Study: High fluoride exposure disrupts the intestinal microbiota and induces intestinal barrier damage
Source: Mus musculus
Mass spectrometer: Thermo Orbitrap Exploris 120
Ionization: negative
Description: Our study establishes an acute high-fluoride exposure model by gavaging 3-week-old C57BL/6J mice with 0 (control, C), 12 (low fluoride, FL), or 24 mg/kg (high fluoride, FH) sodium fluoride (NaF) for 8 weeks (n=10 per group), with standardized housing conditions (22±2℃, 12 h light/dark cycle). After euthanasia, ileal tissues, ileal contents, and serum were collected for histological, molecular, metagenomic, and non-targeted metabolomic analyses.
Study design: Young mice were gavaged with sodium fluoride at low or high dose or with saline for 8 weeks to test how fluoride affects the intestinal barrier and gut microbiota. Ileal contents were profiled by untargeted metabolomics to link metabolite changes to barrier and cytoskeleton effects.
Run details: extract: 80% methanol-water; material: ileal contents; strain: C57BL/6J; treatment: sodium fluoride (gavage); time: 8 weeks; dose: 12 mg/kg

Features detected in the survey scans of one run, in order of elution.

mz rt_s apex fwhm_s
270.0757 37 6.8e5 1
477.1353 37 6.2e5 2
687.1545 37 6.1e5 1
627.1339 37 5.9e5 2
648.0419 37 5.9e5 1
749.1453 37 5.6e5 2
798.2498 37 5.1e5 1
423.1324 37 4.7e5 1
87.9152 37 4.2e5 3
944.2666 37 4.0e5 1
299.1024 37 3.4e6 2
602.1497 37 2.7e6 2
326.1084 37 2.3e6 2
488.1606 37 2.1e6 3
119.0346 37 1.7e6 3
727.1643 37 1.3e6 2
113.0241 37 1.3e6 4
344.1007 37 1.0e6 1
175.0720 37 9.6e5 2
812.2655 37 9.6e5 1
71.0137 37 9.6e5 4
776.1737 37 8.9e5 4
205.0824 37 7.9e5 3
88.9878 37 7.8e5 5
896.0748 37 6.1e5 1
312.0927 37 5.7e5 1
604.1463 37 4.8e5 2
125.0041 37 4.4e5 3
374.0354 37 3.5e6 2
749.0792 37 3.3e6 2
411.0737 37 3.1e6 3
174.0879 37 2.7e6 3
161.0451 37 2.1e6 67
874.0934 37 1.4e6 1
502.1764 37 1.4e6 1
328.1239 37 1.1e6 2
536.0880 37 8.1e5 3
143.0345 37 7.6e5 4
154.0176 37 6.3e5 4
554.0984 37 6.2e5 2
929.3032 37 6.0e5 1
876.0901 37 5.0e5 2
556.1151 37 4.5e5 2
716.1512 38 2.0e6 3
841.1655 38 1.8e6 2
357.1027 38 1.7e6 5
650.2129 38 1.3e6 3
452.1245 38 1.1e6 3
661.1028 38 9.7e5 2
551.1726 38 9.2e5 4
410.0123 38 9.2e5 2
524.0807 38 7.2e5 5
966.1794 38 5.4e5 1
164.0382 38 5.3e5 4
376.0316 38 4.7e5 1
513.1118 38 4.6e5 2
496.1326 38 4.3e5 2
786.1165 38 4.1e5 1
605.1522 38 2.4e6 2
453.1177 38 2.3e6 3
665.1735 38 1.7e6 3
305.0635 38 1.6e6 3
275.0530 38 1.3e6 3
900.1860 38 1.2e6 4
318.0490 38 1.1e6 3
210.0644 38 1.1e6 3
953.2832 38 1.0e6 5
277.0688 38 9.6e5 2
730.1667 38 8.7e5 2
277.0502 38 6.7e5 3
855.1812 38 6.4e5 2
636.1979 38 5.7e5 4
265.0802 38 5.2e5 1
412.0088 38 4.9e5 2
355.0870 38 4.6e5 6
351.0863 38 4.5e5 4
767.2075 38 4.0e5 2
187.0374 38 1.6e6 3
553.1526 38 1.3e6 4
914.1806 38 1.2e6 3
219.0980 38 9.8e5 3
438.1276 38 9.7e5 3
339.8966 38 9.6e5 3
856.2890 38 9.6e5 3
630.1203 38 7.7e5 2
449.9973 38 6.7e5 3
189.0344 38 6.0e5 1
83.6884 38 6.0e5 3
317.0536 38 4.7e5 6
916.1862 38 4.6e5 3
257.0540 38 4.1e5 2
253.0493 38 2.9e6 5
320.0648 38 1.5e6 3
245.0425 38 1.5e6 3
767.2509 38 1.3e6 2
399.1179 38 1.3e6 2
263.0833 38 1.1e6 2
217.9794 38 7.5e5 7
321.0762 38 6.8e5 3
850.1841 38 5.9e5 6
971.2942 38 5.8e5 2
555.1506 38 4.5e5 3
229.0478 39 3.4e6 4
239.0766 39 3.0e6 4
775.1711 39 2.9e6 4
378.1061 39 2.7e6 3
319.0792 39 2.7e6 2
436.1119 39 2.6e6 3
881.2526 39 2.4e6 3
349.0895 39 1.9e6 3
418.1108 39 1.5e6 3
505.1047 39 1.2e6 2
408.1170 39 9.5e5 2
264.0718 39 8.9e5 3
537.1656 39 8.6e5 3
575.0122 39 8.0e5 2
759.2449 39 7.9e5 2
884.2556 39 7.7e5 2
300.0613 39 7.0e5 2
769.2489 39 5.9e5 3
218.0258 39 5.4e5 2
537.1223 39 5.0e5 3
700.2216 39 4.9e5 3
272.0535 39 4.5e5 2
516.1594 39 4.4e5 3
866.2416 39 4.3e5 5
358.0917 39 4.0e5 3
542.0842 39 1.5e6 3
449.1051 39 1.4e6 4
132.8675 39 1.3e6 6
327.0925 39 1.2e6 3
507.1500 39 1.2e6 2
333.0584 39 9.6e5 5
670.2076 39 9.1e5 2
678.2129 39 9.1e5 4
719.1998 39 6.1e5 3
307.0611 39 6.1e5 3
467.1061 39 5.5e5 3
158.8463 39 4.7e5 6
561.1259 39 4.3e5 2
182.0123 39 4.2e5 3
164.8357 39 2.2e6 10
392.0855 39 2.0e6 2
135.0296 39 1.4e6 3
604.1723 39 1.2e6 3
970.2898 39 1.1e6 3
308.0982 39 1.1e6 4
324.9832 39 1.0e6 3
293.0806 39 9.2e5 3
538.1434 39 7.2e5 2
895.2679 39 7.2e5 3
247.0581 39 7.0e5 5
418.0951 39 4.4e5 2
375.1132 39 4.3e5 3
124.9911 40 3.4e6 4
237.0608 40 1.6e6 3
598.1644 40 1.5e6 3
829.1510 40 1.4e6 2
345.0960 40 1.4e6 3
361.0904 40 1.2e6 3
152.0019 40 1.1e6 4
200.9676 40 1.0e6 4
200.8049 40 9.7e5 7
282.0505 40 9.4e5 2
444.1343 40 7.6e5 3
122.9755 40 7.4e5 3
196.0723 40 6.5e5 2
259.0124 40 5.9e5 4
317.1092 40 5.4e5 3
420.1077 40 5.2e5 2
433.1121 40 5.1e5 4
669.2068 40 4.4e5 3
280.1032 40 4.3e5 3
600.0962 40 4.2e5 6
317.0637 40 2.3e6 4
82.9718 40 1.9e6 4
196.8108 40 1.5e6 7
848.1855 40 1.1e6 4
218.0663 40 9.4e5 4
371.1185 40 9.1e5 2
201.0166 40 9.1e5 3
442.1193 40 8.9e5 3
140.9860 40 7.8e5 4
202.0352 40 6.6e5 2
680.2112 40 5.7e5 4
307.0704 40 4.9e5 4
158.0455 40 4.6e5 5
167.8363 40 4.5e5 2
375.0686 40 4.4e5 3
686.1334 40 3.4e6 3
177.0400 40 2.8e6 3
77.9106 40 1.2e6 4
213.0168 40 1.2e6 3
699.2183 40 1.0e6 4
134.8649 40 9.7e5 5
112.9547 40 9.5e5 5
136.0070 40 9.4e5 6
131.0347 40 7.4e5 5
512.0847 40 7.4e5 2
150.0228 40 5.4e5 2
155.0016 40 5.3e5 6
618.1874 40 5.2e5 2
78.9187 40 5.0e5 6
373.1344 40 4.8e5 4
519.1555 40 4.7e5 4
757.2195 40 4.5e5 3
597.0958 40 3.3e6 3
80.9747 40 3.2e6 6
863.2417 40 2.8e6 4
217.0364 40 1.9e6 2
866.1898 40 1.8e6 3
192.9920 40 1.2e6 8
325.0339 40 1.1e6 3
928.2768 40 9.9e5 3
258.0741 40 8.3e5 3
197.0218 40 7.4e5 7
656.1699 40 4.5e5 2
359.1185 40 4.4e5 3
654.1906 40 4.3e5 1
471.1351 40 4.1e5 1
509.1268 41 3.0e6 3
605.1932 41 1.5e6 2
227.1031 41 1.2e6 1
448.1115 41 1.2e6 2
300.0387 41 1.0e6 8
459.1372 41 9.2e5 3
409.0523 41 6.6e5 2
80.9166 41 5.3e5 6
730.2068 41 5.0e5 1
94.9806 41 4.7e5 3
278.0543 41 4.6e5 2
212.0230 41 4.4e5 4
247.0930 41 1.7e6 2
105.0191 41 1.0e6 3
166.0175 41 9.4e5 2
400.9447 41 8.6e5 5
303.1301 41 8.5e5 2
369.1028 41 8.2e5 2
359.0738 41 2.8e6 2
110.9755 41 2.6e6 8
275.0877 41 2.4e6 2
260.0882 41 1.3e6 2
406.1012 41 9.0e5 4
713.1902 41 8.5e5 2
603.1762 41 8.4e5 2
671.1825 41 7.9e5 4
845.2315 41 7.5e5 2
335.0918 41 6.3e5 1
199.0374 41 5.8e5 1
252.0178 41 5.2e5 13
641.1689 41 4.4e5 2
619.1714 41 4.2e5 2
400.1021 41 4.0e5 2
326.0641 42 2.7e6 2
274.1037 42 2.7e6 2
193.0712 42 2.4e6 1
292.0350 42 2.4e6 1
217.0825 42 2.2e6 2
231.0981 42 2.1e6 1
337.0770 42 1.7e6 2
333.0948 42 1.6e6 2
223.0455 42 1.2e6 2
217.1187 42 1.1e6 2
581.1479 42 1.1e6 2
250.0384 42 1.0e6 2
259.0585 42 9.9e5 2
220.0821 42 8.6e5 2
328.0609 42 7.7e5 2
243.0980 42 6.9e5 2
314.1001 42 6.6e5 1
304.1141 42 6.6e5 2
389.1295 42 6.1e5 2
248.0769 42 6.0e5 1
329.1089 42 6.0e5 1
185.0562 42 6.0e5 3
235.0389 42 5.9e5 2
331.1245 42 5.8e5 2
196.0281 42 5.8e5 5
185.0926 42 5.6e5 1
332.1091 42 5.6e5 1
244.1297 42 5.4e5 1
415.1018 42 5.1e5 2
272.0538 42 5.0e5 2
241.0403 42 4.9e5 2
429.1251 42 4.8e5 2
430.0839 42 4.7e5 1
208.0281 42 4.6e5 4
178.0176 42 4.5e5 1
376.1352 42 4.4e5 1
284.1246 42 4.3e5 2
361.1347 42 4.2e5 2
833.2396 42 4.1e5 1
138.9703 42 4.0e5 3
221.0297 42 4.0e5 2
184.0724 42 3.9e5 1
207.0505 42 2.9e6 8
245.1137 42 2.0e6 2
233.0773 42 1.6e6 2
173.0564 42 1.5e6 1
204.0873 42 1.2e6 2
205.0349 42 1.1e6 2
239.0435 42 1.1e6 1
427.1080 42 1.0e6 1
367.9967 42 9.6e5 1
163.0608 42 8.7e5 2
191.0192 42 8.6e5 5
187.0720 42 8.3e5 1
368.0758 42 8.1e5 2
278.1238 42 7.8e5 1
311.0977 42 7.4e5 2
480.1132 42 6.9e5 1
242.0776 42 6.7e5 2
172.0611 42 6.5e5 2
302.1350 42 6.2e5 5
188.0560 42 5.8e5 2
261.0724 42 5.7e5 2
325.1130 42 5.5e5 2
187.1084 42 5.5e5 1
183.0061 42 5.4e5 2
290.0985 42 5.3e5 4
419.0947 42 4.9e5 2
321.0827 42 4.9e5 2
272.0880 42 4.6e5 3
192.0331 42 4.6e5 2
328.0813 42 4.3e5 2
116.0714 42 4.3e5 2
231.0620 42 4.2e5 2
190.0716 42 4.2e5 2
279.0383 42 3.5e6 2
251.0766 42 2.1e6 2
206.0488 42 1.9e6 2
151.0257 42 1.1e6 2
302.0654 42 1.0e6 2
164.0382 42 9.4e5 2
266.0885 42 9.2e5 2
295.1027 42 9.1e5 2
303.0844 42 5.0e5 1
343.1240 42 4.4e5 1
116.0350 42 4.3e5 4
346.9647 43 1.6e6 5
344.0179 43 4.0e5 4
221.9507 43 2.3e6 5
759.1482 43 1.4e6 5
435.0432 43 9.2e5 4
203.7986 43 7.1e5 7
197.8196 43 4.6e5 3
368.9467 43 4.1e5 4
96.9219 43 4.2e5 5
180.0661 44 6.4e5 3
238.0246 44 5.7e5 3
94.9249 44 2.3e6 4
761.1457 44 9.8e5 8
257.9273 44 9.2e5 4
320.0145 44 6.4e5 7
279.9091 44 4.9e5 4
328.9619 44 4.1e5 6
92.9278 44 3.4e6 4
183.9626 44 1.5e6 9
204.0040 44 6.9e5 7
239.9241 44 5.6e5 5
205.8392 45 2.5e6 7
207.8363 45 2.3e6 7
209.8333 45 7.9e5 7
119.9467 45 4.1e5 4
404.1033 45 7.6e5 8
263.0436 45 6.3e5 6
102.9565 46 1.2e6 9
208.9845 46 9.4e5 6
609.1220 46 4.6e5 7
566.1564 46 1.0e6 6
288.8761 46 6.1e5 3
769.1774 46 5.6e5 7
728.2088 46 5.1e5 6
128.0350 46 2.0e6 5
187.8605 46 1.6e6 10
189.8576 46 1.2e6 10
290.8731 46 6.4e5 2
243.9562 46 1.0e6 8
329.0111 47 2.4e6 12
213.8888 47 9.3e5 5
215.8858 47 5.9e5 6
293.0416 47 4.0e5 11
242.0512 47 1.2e6 10
461.1502 47 9.6e5 11
221.9743 47 5.8e5 14
607.1247 47 1.0e6 7
779.2054 47 5.8e5 8
160.0611 47 4.7e5 5
593.1922 48 1.5e6 4
271.1028 48 1.0e6 4
431.1396 48 1.0e6 4
146.9826 48 6.8e5 4
755.2453 48 6.2e5 4
445.1551 48 4.7e5 3
236.0206 48 8.5e5 4
157.0114 48 6.1e5 4
201.0377 48 4.6e5 3
503.1603 49 1.1e6 12
75.0086 49 1.8e6 9
439.0751 49 4.0e5 17
